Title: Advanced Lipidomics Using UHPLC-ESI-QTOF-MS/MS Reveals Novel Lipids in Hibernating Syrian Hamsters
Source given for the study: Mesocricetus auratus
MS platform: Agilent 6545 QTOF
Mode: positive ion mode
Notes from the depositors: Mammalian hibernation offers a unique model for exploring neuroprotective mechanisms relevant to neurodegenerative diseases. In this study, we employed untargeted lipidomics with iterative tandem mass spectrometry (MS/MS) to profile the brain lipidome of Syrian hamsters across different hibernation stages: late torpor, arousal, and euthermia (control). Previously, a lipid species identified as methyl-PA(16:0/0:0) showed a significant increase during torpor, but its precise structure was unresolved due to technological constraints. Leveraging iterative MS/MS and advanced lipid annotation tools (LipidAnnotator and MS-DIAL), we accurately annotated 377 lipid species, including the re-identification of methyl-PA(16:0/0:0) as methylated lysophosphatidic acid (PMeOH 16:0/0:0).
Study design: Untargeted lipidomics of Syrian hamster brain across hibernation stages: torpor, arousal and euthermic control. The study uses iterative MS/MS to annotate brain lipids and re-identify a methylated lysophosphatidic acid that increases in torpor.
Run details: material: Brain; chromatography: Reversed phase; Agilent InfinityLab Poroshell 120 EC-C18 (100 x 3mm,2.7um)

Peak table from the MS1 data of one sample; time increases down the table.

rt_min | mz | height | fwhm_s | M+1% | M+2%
7.32 | 795.565 | 1.1e3 | 8 | 39 | -
7.32 | 730.536 | 1.0e3 | 7 | - | -
7.32 | 544.457 | 9.3e2 | 11 | 37 | -
7.32 | 756.553 | 5.6e2 | 16 | - | -
7.32 | 754.538 | 4.3e2 | 6 | - | -
7.35 | 804.611 | 1.5e3 | 16 | 65 | -
7.35 | 367.335 | 1.1e3 | 10 | - | -
7.35 | 902.648 | 1.1e3 | 13 | 56 | -
7.35 | 385.345 | 9.0e2 | 10 | - | -
7.35 | 792.574 | 6.8e2 | 10 | 56 | -
7.35 | 742.582 | 6.8e2 | 8 | - | -
7.35 | 724.570 | 6.2e2 | 8 | - | -
7.35 | 531.405 | 4.5e2 | 13 | - | -
7.37 | 694.566 | 7.1e2 | 11 | - | -
7.37 | 651.535 | 7.0e2 | 10 | - | -
7.37 | 800.635 | 6.1e2 | 10 | - | -
7.37 | 564.358 | 4.0e2 | 42 | - | -
7.37 | 699.549 | 3.8e2 | 10 | - | -
7.37 | 848.635 | 3.7e2 | 11 | - | -
7.39 | 894.599 | 8.2e2 | 7 | 70 | -
7.39 | 396.308 | 7.7e2 | 18 | - | -
7.39 | 430.292 | 7.0e2 | 17 | - | -
7.39 | 713.568 | 6.1e2 | 17 | - | -
7.39 | 785.580 | 5.0e2 | 7 | - | -
7.39 | 713.602 | 4.7e2 | 17 | - | -
7.39 | 666.604 | 4.1e2 | 12 | - | -
7.39 | 727.581 | 3.9e2 | 13 | - | -
7.42 | 722.554 | 1.8e3 | 8 | 42 | -
7.42 | 518.493 | 1.3e3 | 7 | - | -
7.42 | 437.351 | 1.1e3 | 18 | - | -
7.42 | 892.617 | 1.1e3 | 8 | 51 | -
7.42 | 700.571 | 8.9e2 | 10 | 58 | -
7.42 | 695.587 | 4.5e2 | 17 | - | -
7.42 | 399.320 | 4.3e2 | 20 | - | -
7.44 | 558.485 | 1.8e3 | 8 | 30 | -
7.44 | 682.557 | 6.9e2 | 9 | 57 | -
7.44 | 818.601 | 6.1e2 | 8 | 74 | -
7.44 | 783.565 | 5.9e2 | 6 | - | -
7.44 | 360.363 | 4.7e2 | 16 | - | -
7.44 | 753.554 | 4.3e2 | 6 | - | -
7.46 | 828.551 | 1.4e3 | 9 | 39 | -
7.46 | 984.491 | 9.9e2 | 15 | 70 | -
7.46 | 1040.315 | 4.2e2 | 7 | - | -
7.49 | 828.473 | 9.3e2 | 15 | 53 | -
7.49 | 585.481 | 6.2e2 | 21 | - | -
7.49 | 105.029 | 5.2e2 | 17 | - | -
7.49 | 178.123 | 4.4e2 | 27 | - | -
7.49 | 910.477 | 4.3e2 | 14 | - | -
7.51 | 603.534 | 1.1e3 | 18 | 54 | -
7.52 | 327.201 | 3.9e2 | 8 | - | -
7.52 | 213.009 | 3.9e2 | 17 | - | -
7.55 | 294.206 | 4.3e2 | 25 | - | -
7.55 | 167.154 | 4.1e2 | 30 | - | -
7.55 | 572.452 | 4.1e2 | 25 | - | -
7.55 | 100.076 | 3.9e2 | 13 | - | -
7.55 | 756.542 | 1.1e3 | 8 | - | -
7.55 | 1235.843 | 1.0e3 | 8 | 88 | -
7.55 | 747.565 | 8.2e2 | 7 | - | -
7.55 | 668.565 | 6.2e2 | 13 | - | -
7.55 | 1194.816 | 4.2e2 | 4 | - | -
7.55 | 445.383 | 3.7e2 | 11 | - | -
7.56 | 628.537 | 4.1e2 | 2 | - | -
7.56 | 839.512 | 3.8e2 | 3 | - | -
7.57 | 942.482 | 5.4e2 | 15 | - | -
7.57 | 658.510 | 5.4e2 | 131 | - | -
7.57 | 571.461 | 5.0e2 | 17 | - | -
7.58 | 667.562 | 9.7e2 | 8 | - | -
7.58 | 542.514 | 7.9e2 | 10 | 50 | -
7.58 | 557.448 | 3.8e2 | 10 | - | -
7.58 | 450.341 | 4.2e2 | 15 | - | -
7.60 | 719.593 | 6.6e2 | 17 | - | -
7.62 | 140.126 | 3.8e2 | 44 | - | -
7.64 | 767.533 | 6.0e2 | 8 | - | -
7.65 | 844.616 | 1.3e3 | 8 | 46 | -
7.65 | 236.128 | 5.3e2 | 6 | - | -
7.65 | 461.286 | 6.1e2 | 73 | - | -
7.65 | 786.566 | 4.6e2 | 7 | - | -
7.65 | 890.489 | 4.4e2 | 5 | - | -
7.67 | 822.574 | 1.3e3 | 8 | 43 | -
7.69 | 808.487 | 1.9e3 | 8 | 44 | -
7.69 | 431.392 | 3.9e2 | 30 | - | -
7.71 | 854.489 | 5.6e2 | 16 | - | -
7.71 | 360.361 | 4.2e2 | 5 | - | -
7.72 | 868.617 | 6.6e2 | 6 | 70 | -
7.72 | 776.579 | 4.5e2 | 18 | - | -
7.72 | 832.507 | 7.6e2 | 22 | 57 | -
7.72 | 771.564 | 4.8e2 | 9 | - | -
7.75 | 772.629 | 1.4e3 | 8 | 49 | -
7.75 | 726.588 | 9.0e2 | 8 | 73 | -
7.75 | 605.453 | 5.4e2 | 31 | - | -
7.75 | 435.266 | 3.7e2 | 10 | - | -
7.76 | 810.525 | 1.7e3 | 20 | 44 | -
7.76 | 784.640 | 1.2e3 | 8 | 58 | -
7.76 | 754.619 | 1.2e3 | 8 | 64 | -
7.76 | 794.611 | 9.8e2 | 8 | 58 | -
7.76 | 896.550 | 6.1e2 | 7 | 46 | -
7.76 | 693.577 | 5.4e2 | 13 | - | -
7.76 | 864.650 | 3.8e2 | 10 | - | -
7.78 | 690.506 | 1.7e3 | 9 | 41 | -
7.78 | 816.622 | 1.3e3 | 9 | - | -
